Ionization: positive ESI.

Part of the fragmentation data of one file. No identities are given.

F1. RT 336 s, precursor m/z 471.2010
m=158.9637 h=157
m=388.1273 h=999
m=389.1302 h=202
m=390.1268 h=64
m=453.1743 h=32

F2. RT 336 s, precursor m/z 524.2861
m=308.1273 h=114
m=327.2003 h=33
m=379.1642 h=999
m=380.1674 h=233
m=466.2324 h=788
m=467.2355 h=234
m=488.2145 h=294
m=489.2174 h=69

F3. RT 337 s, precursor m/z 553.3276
m=120.0810 h=46
m=265.1587 h=44
m=374.2118 h=38
m=384.2325 h=41
m=402.2426 h=160
m=403.2466 h=49
m=412.2273 h=169
m=413.2305 h=54
m=430.2376 h=999
m=431.2408 h=319
m=432.2443 h=48
m=448.2483 h=32
m=490.2596 h=108
m=491.2618 h=40

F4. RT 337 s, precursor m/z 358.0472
m=158.9633 h=33
m=166.0497 h=64
m=180.8938 h=46
m=316.1874 h=999
m=317.1908 h=218
m=342.0736 h=76

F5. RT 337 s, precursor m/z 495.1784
m=210.0440 h=119
m=219.0318 h=98
m=219.1124 h=139
m=220.1203 h=161
m=221.0473 h=93
m=231.0322 h=93
m=232.0389 h=60
m=235.1438 h=91
m=259.1434 h=58
m=277.1543 h=140
m=453.1682 h=900
m=454.1718 h=191
m=455.1780 h=999
m=491.9519 h=84

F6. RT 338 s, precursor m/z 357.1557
m=283.0587 h=132
m=284.0658 h=478
m=285.0596 h=999
m=286.0627 h=174

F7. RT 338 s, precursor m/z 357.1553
m=283.0588 h=137
m=284.0656 h=484
m=285.0594 h=999
m=286.0626 h=179

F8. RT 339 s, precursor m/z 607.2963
m=253.0668 h=38
m=254.0744 h=51
m=309.1168 h=86
m=310.1243 h=79
m=311.1322 h=282
m=312.1360 h=53
m=313.1385 h=44
m=450.1383 h=124
m=451.1414 h=39
m=507.1958 h=999
m=508.1990 h=362
m=509.1984 h=80
m=550.2382 h=35

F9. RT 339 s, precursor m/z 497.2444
m=105.0332 h=92
m=198.1021 h=97
m=298.1284 h=552
m=299.1369 h=999
m=300.1408 h=113
m=312.1487 h=92
m=362.1473 h=33

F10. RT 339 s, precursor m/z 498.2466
m=298.1256 h=570
m=299.1368 h=999

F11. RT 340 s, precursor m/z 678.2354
m=112.8954 h=62
m=128.9534 h=41
m=312.1572 h=241
m=366.0763 h=78
m=367.0840 h=234
m=384.0869 h=999
m=385.0925 h=398
m=386.0967 h=79
m=392.0795 h=48
m=407.1027 h=792
m=408.1089 h=377
m=409.1116 h=51
m=649.1945 h=263
m=650.1986 h=130

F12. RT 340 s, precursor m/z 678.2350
m=312.1571 h=223
m=313.1628 h=68
m=351.0532 h=82
m=366.0764 h=268
m=367.0840 h=219
m=368.0867 h=71
m=384.0872 h=999
m=385.0924 h=336
m=386.0965 h=72
m=392.0793 h=83
m=407.1030 h=663
m=408.1081 h=204
m=649.1953 h=235
m=650.1991 h=107

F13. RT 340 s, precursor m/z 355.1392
m=283.0626 h=999
m=284.0659 h=165
m=285.0596 h=248

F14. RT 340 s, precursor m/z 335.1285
m=250.1430 h=999
m=251.1466 h=147

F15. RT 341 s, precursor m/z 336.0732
m=83.8937 h=50
m=291.0477 h=44
m=292.0447 h=66
m=299.0416 h=46
m=300.0397 h=48
m=301.0407 h=56
m=316.0660 h=51
m=319.0476 h=288
m=320.0461 h=611
m=321.0474 h=999
m=322.0519 h=274
m=323.0558 h=32

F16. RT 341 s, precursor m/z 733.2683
m=148.1117 h=157
m=190.9115 h=41
m=310.1409 h=999
m=311.1442 h=173

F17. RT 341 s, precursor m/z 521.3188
m=253.1656 h=999
m=254.1687 h=120
m=269.1606 h=65
m=478.3131 h=47
m=493.3238 h=982
m=494.3264 h=274
m=495.3293 h=36

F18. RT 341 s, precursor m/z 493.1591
m=307.1185 h=999
m=308.1215 h=177

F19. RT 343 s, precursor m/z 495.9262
m=173.0824 h=46
m=190.0414 h=115
m=205.0544 h=999
m=206.0583 h=85
m=335.0839 h=57
m=336.0916 h=294
m=337.0945 h=48
m=399.9854 h=52
m=401.9835 h=102
m=414.0011 h=79
m=415.0095 h=84
m=415.9986 h=151
m=417.0069 h=158
m=480.9043 h=75

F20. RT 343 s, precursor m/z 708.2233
m=84.0807 h=107
m=101.1072 h=45
m=127.0864 h=36
m=320.1225 h=348
m=321.1255 h=61
m=346.1018 h=999
m=347.1047 h=186
m=363.1284 h=284
m=364.1313 h=53
m=565.1175 h=69
m=591.0966 h=46
m=665.2174 h=56
m=691.1968 h=81
m=692.1995 h=35

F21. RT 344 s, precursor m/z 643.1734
m=155.1542 h=135
m=418.2362 h=32
m=487.0280 h=123
m=488.0309 h=324
m=489.0252 h=999
m=490.0280 h=251
m=491.0231 h=139
m=570.1012 h=32
m=571.1041 h=223
m=572.0986 h=592
m=573.1014 h=196
m=574.0967 h=100

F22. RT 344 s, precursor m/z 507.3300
m=128.9533 h=949
m=144.9271 h=999
m=158.9634 h=478
m=160.9008 h=346
m=356.8554 h=812
m=372.8297 h=510
m=429.2706 h=427
m=430.2763 h=383
m=460.2893 h=497
m=473.2981 h=589
m=476.3122 h=389
m=489.2927 h=953
m=490.2970 h=697
m=503.9868 h=651

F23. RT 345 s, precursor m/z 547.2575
m=460.1888 h=44
m=474.2045 h=171
m=475.2077 h=56
m=516.2150 h=999
m=517.2180 h=329
m=518.2205 h=66

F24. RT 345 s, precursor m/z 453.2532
m=96.9216 h=51
m=101.0595 h=196
m=147.0802 h=999
m=148.0835 h=92
m=158.9637 h=964
m=180.8987 h=341
m=199.9904 h=31
m=294.9385 h=82
m=450.4303 h=52

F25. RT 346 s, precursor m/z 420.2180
m=107.9666 h=84
m=150.0135 h=34
m=198.1023 h=55
m=205.0768 h=999
m=218.1283 h=801
m=221.1069 h=110
m=222.1117 h=139
m=235.1225 h=138
m=236.1259 h=103
m=244.1435 h=31
m=251.1286 h=195
m=261.1706 h=52
m=389.1963 h=136

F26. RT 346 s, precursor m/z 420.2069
m=93.0588 h=164
m=327.1444 h=42
m=328.1563 h=999
m=329.1596 h=248

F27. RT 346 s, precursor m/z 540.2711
m=97.9315 h=543
m=118.0301 h=467
m=123.1444 h=419
m=139.0621 h=750
m=158.9632 h=505
m=186.9950 h=876
m=260.9445 h=472
m=269.0938 h=652
m=288.8964 h=489
m=482.2174 h=999

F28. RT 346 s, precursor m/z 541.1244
m=238.0856 h=413
m=239.0889 h=61
m=270.0577 h=179
m=271.0653 h=999
m=272.0687 h=143

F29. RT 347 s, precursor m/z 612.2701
m=569.2572 h=999

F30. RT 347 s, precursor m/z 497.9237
m=128.9536 h=89
m=144.9276 h=106
m=190.0437 h=210
m=205.0544 h=999
m=206.0583 h=199
m=207.0503 h=95
m=243.1593 h=153
m=336.0914 h=283
m=337.0942 h=161
m=401.9837 h=287
m=415.9998 h=254
m=417.0063 h=364
m=481.9058 h=144
m=482.9014 h=415
